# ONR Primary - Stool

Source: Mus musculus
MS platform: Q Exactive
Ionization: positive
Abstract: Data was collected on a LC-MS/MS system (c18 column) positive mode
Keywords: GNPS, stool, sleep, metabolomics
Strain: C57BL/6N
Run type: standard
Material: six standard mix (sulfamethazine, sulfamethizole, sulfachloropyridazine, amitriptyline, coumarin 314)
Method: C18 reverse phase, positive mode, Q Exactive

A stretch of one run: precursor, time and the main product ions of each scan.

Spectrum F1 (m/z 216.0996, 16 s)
strong (>30%): 157.0261
medium (5-30%): 80.9481 84.9596 193.0039 216.0995
weak (<5%): 84.9020 90.9764 103.0028

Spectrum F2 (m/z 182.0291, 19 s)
strong (>30%): 159.0132
medium (5-30%): 80.9453 116.9662 130.9818 144.9976 156.9978
weak (<5%): 105.9628 113.9638 158.0182

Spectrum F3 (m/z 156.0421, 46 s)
strong (>30%): 113.9636 156.0421
medium (5-30%): 72.9374 74.0968 114.9661 115.9639 131.9741
weak (<5%): 73.9377 90.9477 121.9668 132.9592 133.9744

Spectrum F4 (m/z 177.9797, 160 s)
strong (>30%): 58.0656 119.0495
medium (5-30%): 91.0542 131.9746

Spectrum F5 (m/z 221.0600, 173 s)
strong (>30%): 186.0901 221.0590
medium (5-30%): 185.0824
weak (<5%): 107.0604 108.0683 169.0640

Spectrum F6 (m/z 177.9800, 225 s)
strong (>30%): 119.0494
medium (5-30%): 58.0657 91.0541 131.9740

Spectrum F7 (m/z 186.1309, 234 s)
strong (>30%): 79.0212 84.9598 95.0161 163.1148
medium (5-30%): 61.0109 72.9625 106.1184

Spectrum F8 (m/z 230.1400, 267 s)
strong (>30%): 84.9597 192.9097 230.1397
medium (5-30%): 102.9703 174.9004 210.9205

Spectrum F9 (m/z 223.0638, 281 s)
strong (>30%): 84.9599 223.0641
medium (5-30%): 50.8944 90.9990 176.9810 195.1642

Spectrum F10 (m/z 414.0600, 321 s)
strong (>30%): 268.0971 342.0418 370.0739 414.0647
medium (5-30%): 158.0967 256.0984 286.1071 326.0465 329.0369 344.0203 374.0693
weak (<5%): 56.9720 58.0902 228.1038 315.8300 371.0775 374.0287

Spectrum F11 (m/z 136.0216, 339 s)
strong (>30%): 136.0217
medium (5-30%): 70.9420
weak (<5%): 76.9283 76.9332 94.9000 127.9950

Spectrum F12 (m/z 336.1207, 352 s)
strong (>30%): 336.1207
medium (5-30%): 70.0166 143.0137 209.0285 280.9430 326.3218
